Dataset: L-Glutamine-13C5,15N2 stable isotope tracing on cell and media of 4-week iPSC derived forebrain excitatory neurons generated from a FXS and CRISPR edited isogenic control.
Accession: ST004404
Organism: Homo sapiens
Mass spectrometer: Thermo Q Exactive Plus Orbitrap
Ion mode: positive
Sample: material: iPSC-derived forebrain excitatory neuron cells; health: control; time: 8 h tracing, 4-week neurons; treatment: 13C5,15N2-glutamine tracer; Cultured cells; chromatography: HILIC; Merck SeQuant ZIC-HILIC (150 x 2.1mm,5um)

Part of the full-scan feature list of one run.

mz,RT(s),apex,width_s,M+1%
316.201,465,4.2e5,11,-
120.075,465,3.6e5,6,-
180.062,465,3.3e5,14,-
301.074,465,2.2e5,11,-
262.077,465,1.6e5,13,-
121.093,465,1.3e5,8,-
240.137,465,1.3e5,8,-
262.096,467,8.5e5,17,-
297.133,467,8.4e5,18,-
244.085,467,6.0e5,20,-
120.062,467,5.9e5,7,-
279.115,467,5.1e5,14,-
291.119,467,4.7e5,17,-
262.108,467,4.1e5,20,-
279.122,467,3.8e5,14,-
532.195,467,3.5e5,7,-
503.192,467,3.4e5,13,-
487.181,467,2.8e5,11,-
292.115,467,2.6e5,17,-
251.120,467,2.3e5,17,-
296.135,467,2.0e5,8,-
119.066,467,1.6e5,10,-
70.066,468,6.4e5,151,-
190.055,468,4.4e5,11,-
273.108,468,3.2e5,10,-
259.140,468,3.1e5,7,-
502.162,468,2.4e5,13,-
212.090,468,1.7e5,13,-
392.091,468,1.5e5,7,-
504.189,470,9.3e5,21,-
93.045,470,8.2e5,4,-
280.106,470,7.6e5,18,-
86.061,470,6.9e5,20,-
306.062,470,4.0e5,17,-
232.085,470,3.3e5,18,-
322.098,470,2.3e5,16,-
75.057,470,1.8e5,7,-
280.093,471,8.1e5,10,-
313.137,471,5.6e5,20,-
104.107,471,5.2e5,7,-
115.088,471,4.3e5,6,-
154.059,471,2.3e5,8,-
267.579,471,2.0e5,8,-
353.185,471,2.0e5,6,-
103.087,471,1.3e5,18,-
312.140,472,5.1e5,20,-
109.029,472,1.8e5,25,-
118.065,472,1.8e5,16,-
203.040,472,1.6e5,14,-
111.056,474,6.8e5,7,-
212.569,474,6.2e5,10,-
316.103,474,5.8e5,20,-
297.091,474,5.8e5,11,-
290.076,474,5.6e5,14,-
97.029,474,5.3e5,17,-
143.050,474,3.7e5,10,-
192.055,474,2.6e5,8,-
388.093,474,2.2e5,10,-
124.059,474,1.4e5,13,-
200.044,475,9.0e5,13,-
314.133,475,7.4e5,14,-
282.087,475,6.8e5,11,-
85.029,475,6.2e5,6,-
316.170,475,6.2e5,21,-
232.111,475,5.5e5,23,-
91.052,475,4.9e5,10,-
391.089,475,4.3e5,13,-
198.097,475,4.1e5,13,-
316.322,475,3.7e5,16,-
94.063,475,2.6e5,6,-
215.086,475,2.1e5,14,-
252.144,475,1.4e5,8,-
181.090,475,1.4e5,23,-
211.552,475,1.4e5,18,-
79.034,477,8.8e5,18,-
385.150,477,8.2e5,13,-
112.087,477,7.2e5,18,-
311.122,477,6.6e5,20,-
338.110,477,6.6e5,11,-
294.068,477,5.9e5,13,-
316.175,477,5.5e5,10,-
316.099,477,5.1e5,8,-
316.197,477,4.5e5,21,-
184.046,477,4.2e5,28,-
218.080,477,3.6e5,11,-
316.186,477,3.6e5,6,-
209.033,477,3.4e5,17,-
182.093,477,3.4e5,14,-
263.015,477,3.1e5,7,-
203.564,477,2.8e5,11,-
73.028,477,1.9e5,10,-
120.081,478,9.0e5,32,-
131.066,478,5.8e5,8,-
151.039,478,5.5e5,10,-
126.055,478,5.1e5,30,-
319.147,478,4.8e5,23,-
337.126,478,4.3e5,21,-
94.046,478,4.1e5,11,-
315.957,478,3.5e5,20,-
367.065,478,3.4e5,14,-
286.080,478,3.4e5,13,-
102.034,478,3.3e5,10,-
331.111,478,3.2e5,17,-
181.028,478,3.1e5,27,-
411.197,478,3.1e5,13,-
124.024,478,2.8e5,18,-
293.129,478,2.1e5,8,-
229.130,478,1.9e5,10,-
259.590,478,1.8e5,7,-
143.019,478,1.3e5,8,-
337.117,479,7.0e5,14,-
81.045,479,6.9e5,37,-
198.087,479,5.7e5,16,-
107.061,479,2.8e5,17,-
96.045,479,2.6e5,35,-
285.037,479,2.2e5,7,-
167.048,479,2.1e5,13,-
122.072,479,1.9e5,18,-
111.069,481,6.9e5,14,-
156.063,481,3.9e5,14,-
148.043,481,3.0e5,10,-
158.083,481,2.9e5,14,-
238.118,481,2.6e5,18,-
140.002,481,2.1e5,16,-
300.119,482,5.8e5,18,-
549.209,482,3.9e5,13,-
525.174,482,2.7e5,7,-
238.092,482,1.9e5,8,-
136.116,484,5.2e5,21,-
149.083,484,4.6e5,16,-
491.189,484,4.1e5,7,-
272.080,484,2.4e5,8,-
149.077,485,6.1e5,17,-
138.103,485,4.1e5,28,-
356.120,485,4.0e5,6,-
134.064,485,3.7e5,17,-
101.071,485,3.1e5,17,-
90.062,485,2.8e5,14,-
97.042,485,1.9e5,11,-
154.025,486,8.3e5,11,-
154.102,486,7.7e5,16,-
136.012,486,7.4e5,14,-
175.066,486,4.4e5,23,-
174.128,486,3.3e5,31,-
89.028,486,3.0e5,13,-
82.052,488,7.2e5,16,-
150.086,488,7.0e5,13,-
150.080,488,5.6e5,14,-
85.042,488,4.9e5,16,-
85.048,488,4.0e5,16,-
151.078,488,3.6e5,16,-
360.103,488,3.6e5,11,-
151.084,489,7.0e5,17,-
375.196,489,5.9e5,18,-
133.054,489,5.7e5,11,-
340.111,489,5.5e5,29,-
171.077,489,5.2e5,13,-
91.060,489,4.6e5,13,-
175.072,489,4.4e5,20,-
112.071,489,4.0e5,14,-
345.114,489,3.9e5,17,-
75.057,489,2.9e5,8,-
100.030,489,2.8e5,11,-
87.049,489,2.7e5,20,-
365.175,489,2.5e5,14,-
86.045,489,1.7e5,16,-
364.118,491,6.6e5,13,-
118.053,491,6.1e5,14,-
150.074,491,4.9e5,17,-
307.167,491,4.1e5,10,-
86.052,491,3.9e5,17,-
498.194,491,2.9e5,13,-
106.082,491,2.8e5,16,-
178.087,491,2.6e5,8,-
154.108,492,8.8e5,11,-
152.087,492,5.8e5,16,-
129.068,492,4.3e5,16,-
365.203,492,3.3e5,10,-
179.095,492,3.2e5,13,-
106.075,492,2.5e5,17,-
91.071,494,5.1e5,8,-
136.014,494,4.9e5,7,-
154.150,494,4.8e5,16,-
154.027,494,4.6e5,8,-
482.216,494,4.1e5,14,-
89.061,494,3.6e5,17,-
89.064,494,3.0e5,7,-
111.057,494,2.8e5,23,-
306.058,495,5.1e5,13,-
312.066,495,5.0e5,16,-
329.149,495,3.2e5,13,-
111.044,495,2.9e5,33,-
217.083,495,2.9e5,26,-
232.064,495,1.9e5,17,-
119.090,495,1.5e5,104,-
154.113,495,1.4e5,6,-
381.079,498,5.9e5,36,23
351.118,498,4.8e5,18,-
199.072,498,2.8e5,21,-
109.094,498,1.5e5,14,-
487.128,498,1.4e5,7,-
168.077,498,1.2e5,7,-
123.067,498,8.7e4,13,-
317.095,499,3.1e5,10,-
373.113,499,3.0e5,17,-
295.113,499,1.5e5,9,-
318.092,499,1.0e5,7,-
356.120,499,9.9e4,7,-
304.100,499,8.3e4,13,-
209.095,499,6.8e4,10,-
277.151,501,3.2e5,11,-
131.123,501,2.0e5,6,-
526.180,501,1.6e5,7,-
167.090,501,1.2e5,12,-
124.041,501,1.1e5,7,-
367.066,501,1.1e5,26,-
289.079,502,2.6e5,14,-
165.051,502,2.3e5,11,-
214.025,502,2.0e5,13,-
576.193,504,3.8e5,30,28
138.069,504,1.8e5,9,-
409.139,504,1.3e5,11,-
220.033,504,9.5e4,7,-
121.084,504,7.0e4,87,-
369.061,504,4.9e4,9,-
128.954,505,2.1e5,7,-
206.067,505,8.3e4,22,-
87.045,506,2.0e5,13,-
209.033,506,1.4e5,14,-
282.064,506,9.6e4,16,-
178.036,506,5.2e4,14,-
194.033,508,1.6e5,17,-
105.074,508,1.0e5,13,-
184.079,508,9.3e4,12,-
319.058,508,7.3e4,12,-
100.113,509,7.2e5,22,-
203.114,509,4.3e5,12,-
303.081,509,1.6e5,13,-
162.113,509,1.5e5,10,-
281.099,509,1.4e5,16,-
277.062,509,1.4e5,19,-
325.076,509,1.2e5,14,-
252.048,509,1.1e5,29,-
288.075,509,8.0e4,7,-
430.106,509,5.9e4,12,-
180.062,511,2.5e5,19,-
210.072,511,1.4e5,20,-
269.022,511,1.3e5,7,-
260.055,511,1.1e5,12,-
168.102,511,5.1e4,10,-
213.094,511,5.0e4,23,-
275.103,511,4.9e4,17,-
195.113,511,3.9e4,29,-
76.040,512,4.7e5,7,-
231.134,512,2.0e5,10,-
214.067,512,1.8e5,10,-
271.126,512,1.6e5,12,-
509.093,512,9.2e4,7,-
377.185,512,8.6e4,19,-
171.088,512,8.0e4,25,-
245.101,512,7.2e4,30,-
226.050,512,7.0e4,17,-
219.134,512,6.5e4,10,-
331.965,512,5.3e4,7,-
180.087,512,5.0e4,19,-
293.012,512,4.5e4,13,-
88.040,514,7.3e5,10,-
249.144,514,5.6e5,9,-
233.062,514,4.9e5,13,-
382.068,514,2.2e5,13,-
107.047,514,1.9e5,9,-
212.005,514,1.8e5,12,-
274.088,514,1.7e5,12,-
244.078,514,1.7e5,13,-
148.060,514,1.4e5,12,-
203.052,514,1.2e5,14,-
184.027,514,1.2e5,9,-
249.039,514,1.2e5,12,-
338.105,514,1.1e5,9,-
82.053,514,1.0e5,25,-
132.066,514,1.0e5,38,-
197.041,514,8.6e4,7,-
317.039,514,7.9e4,13,-
248.113,514,7.9e4,13,-
404.063,514,7.6e4,9,-
321.019,514,6.8e4,9,-
266.060,514,6.1e4,16,-
330.119,514,5.8e4,9,-
96.064,514,5.7e4,38,-
270.137,514,5.6e4,6,-
202.108,514,5.6e4,75,-
167.154,514,4.4e4,23,-
153.077,515,6.1e5,10,-
266.123,515,4.2e5,13,18
156.083,515,3.5e5,16,-
271.021,515,1.7e5,12,-
290.066,515,1.6e5,12,-
213.123,515,1.5e5,22,-
329.149,515,1.5e5,12,-
119.058,515,1.5e5,9,-
175.108,515,1.4e5,13,-
299.037,515,1.3e5,10,-
269.026,515,1.3e5,10,-
156.065,515,1.2e5,20,-
367.164,515,1.1e5,26,-
110.076,515,1.0e5,12,-
305.146,515,9.4e4,13,-
361.101,515,8.7e4,13,-
291.008,515,6.9e4,6,-
214.099,515,6.8e4,54,-
264.054,515,5.8e4,16,-
191.040,515,5.7e4,13,-
255.044,517,4.4e5,13,-
277.038,517,3.6e5,14,-
364.121,517,2.4e5,19,-
140.043,517,1.6e5,12,-
156.091,517,1.4e5,9,-
216.063,517,1.3e5,10,-
101.035,517,1.2e5,12,-
238.045,517,1.2e5,10,-
445.165,517,1.1e5,26,-
165.988,517,9.4e4,20,-
600.283,517,8.5e4,39,-
371.057,517,7.2e4,13,-
398.045,517,6.3e4,10,-
405.199,517,6.1e4,26,-
134.118,517,5.8e4,23,-
201.160,517,4.3e4,22,-
455.186,518,1.1e5,23,-
311.085,518,5.2e4,6,-
265.139,518,5.2e4,12,-
367.121,518,4.9e4,10,-
127.050,518,4.3e4,25,-
164.071,518,3.6e4,10,-
206.055,519,6.1e5,13,-
333.080,519,7.4e4,9,-
222.029,519,7.3e4,10,-
169.046,519,6.8e4,20,-
276.048,519,4.8e4,9,-
172.112,519,4.3e4,14,-
226.180,519,4.2e4,10,-
260.074,521,5.6e5,23,13
139.018,521,4.8e5,32,-
202.071,521,1.6e5,14,-
262.051,521,1.5e5,12,-
258.984,521,8.9e4,9,-
400.145,521,8.8e4,9,-
247.140,521,8.4e4,12,-
174.113,521,3.4e4,16,-
422.127,522,3.4e5,12,-
198.085,522,2.9e5,12,-
238.092,522,2.1e5,17,-
284.033,522,1.0e5,16,-
225.016,522,6.1e4,12,-
168.012,522,5.9e4,10,-
168.102,522,3.6e4,19,-
166.123,522,3.6e4,9,-
264.108,522,3.5e4,17,-
179.028,522,3.2e4,10,-
162.076,524,6.7e5,13,7
493.201,524,4.1e5,12,25
159.076,524,2.5e5,13,-
176.103,524,1.9e5,13,-
259.140,524,7.1e4,10,-
214.059,524,6.4e4,7,-
453.208,524,6.0e4,10,-
471.219,525,6.8e5,12,28
282.056,525,1.2e5,13,-
138.058,525,9.1e4,7,-
339.102,525,8.9e4,10,-
206.040,525,8.1e4,7,-
478.193,525,7.8e4,23,-
291.640,525,5.5e4,35,-
139.018,527,5.2e5,6,-
182.022,527,8.5e4,10,-
209.039,527,7.8e4,12,-
189.994,527,7.0e4,20,-
228.037,527,5.7e4,13,-
84.056,527,4.1e4,10,-
500.175,528,8.8e4,20,-
219.073,528,5.2e4,33,-
280.162,528,4.9e4,30,-
197.129,528,4.2e4,30,-
375.143,530,1.2e5,12,-
96.081,531,4.6e5,22,-
170.129,531,5.1e4,44,-
150.027,531,4.1e4,17,-
397.125,531,4.0e4,12,-
186.124,531,4.0e4,25,-
200.041,532,2.3e5,38,-
124.041,532,1.6e5,36,-
218.039,532,6.0e4,35,-
105.070,532,4.8e4,33,-
177.102,532,4.1e4,13,-
165.001,532,3.8e4,16,-
286.311,532,3.8e4,16,-
240.109,532,3.3e4,26,-
216.015,532,3.3e4,19,-
142.098,532,3.1e4,25,-
165.051,534,1.0e5,36,-
